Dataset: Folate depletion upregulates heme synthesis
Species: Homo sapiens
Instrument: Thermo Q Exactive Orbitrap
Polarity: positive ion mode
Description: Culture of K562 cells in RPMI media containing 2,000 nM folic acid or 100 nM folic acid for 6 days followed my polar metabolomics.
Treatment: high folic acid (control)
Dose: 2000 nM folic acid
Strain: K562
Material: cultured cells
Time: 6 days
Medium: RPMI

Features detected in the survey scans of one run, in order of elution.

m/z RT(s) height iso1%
215.067 509 3.0e5 -
183.077 509 2.9e5 -
286.056 509 2.8e5 -
274.056 509 2.8e5 -
242.030 509 2.8e5 -
140.034 509 2.6e5 -
189.051 509 2.5e5 -
230.114 509 2.4e5 -
278.087 509 2.4e5 -
194.045 509 2.3e5 -
301.056 509 2.3e5 -
272.077 509 2.2e5 -
291.083 509 2.2e5 -
306.082 509 2.2e5 -
276.072 509 2.1e5 -
263.057 509 2.1e5 -
362.072 509 2.0e5 -
227.067 509 2.0e5 -
273.061 509 2.0e5 -
303.082 509 1.9e5 -
204.098 509 1.8e5 -
291.071 509 1.8e5 -
168.029 509 1.8e5 -
214.099 509 1.7e5 -
384.114 509 1.7e5 -
188.056 509 1.5e5 -
260.124 509 1.4e5 -
186.088 509 1.4e5 -
320.061 509 1.2e5 -
446.054 511 1.6e6 -
444.057 511 1.5e6 -
227.055 511 1.5e6 11
298.056 511 1.3e6 13
336.053 511 1.3e6 -
717.062 511 1.2e6 -
709.073 511 1.1e6 -
448.051 511 1.0e6 -
234.061 511 1.0e6 24
499.058 511 9.8e5 -
238.092 511 9.7e5 -
257.049 511 8.6e5 -
277.056 511 8.6e5 -
119.034 511 8.1e5 -
501.055 511 8.0e5 -
342.044 511 7.8e5 -
177.044 511 7.7e5 -
167.034 511 7.6e5 -
225.040 511 7.4e5 -
179.041 511 7.2e5 -
497.061 511 7.2e5 -
130.050 511 7.2e5 -
285.047 511 7.1e5 -
316.066 511 6.9e5 -
391.054 511 6.8e5 -
156.029 511 6.3e5 -
223.081 511 5.8e5 -
393.051 511 5.6e5 -
442.060 511 5.3e5 -
176.056 511 5.2e5 -
719.058 511 5.2e5 -
259.093 511 4.8e5 -
231.050 511 4.7e5 -
158.045 511 4.6e5 -
231.061 511 4.5e5 -
209.045 511 4.3e5 -
283.050 511 4.1e5 -
450.048 511 4.1e5 -
257.066 511 4.0e5 -
395.048 511 3.7e5 -
287.045 511 3.6e5 -
206.066 511 3.5e5 -
218.030 511 3.4e5 -
250.056 511 3.4e5 -
398.093 511 3.3e5 -
707.077 511 3.2e5 -
389.057 511 3.1e5 -
187.060 511 3.0e5 -
360.140 511 2.9e5 -
181.038 511 2.8e5 -
294.082 511 2.8e5 -
230.077 511 2.8e5 -
197.045 511 2.7e5 -
213.040 511 2.7e5 -
146.045 511 2.6e5 -
183.029 511 2.5e5 -
346.125 511 2.5e5 -
161.096 511 2.4e5 -
242.066 511 2.4e5 -
495.063 511 2.3e5 -
259.044 511 2.3e5 -
337.161 511 2.2e5 -
255.061 511 2.2e5 -
351.104 511 2.0e5 -
195.029 511 2.0e5 -
239.066 511 1.9e5 -
213.051 511 1.9e5 -
290.087 511 1.8e5 -
402.067 511 1.8e5 -
224.067 511 1.6e5 -
153.066 511 1.5e5 -
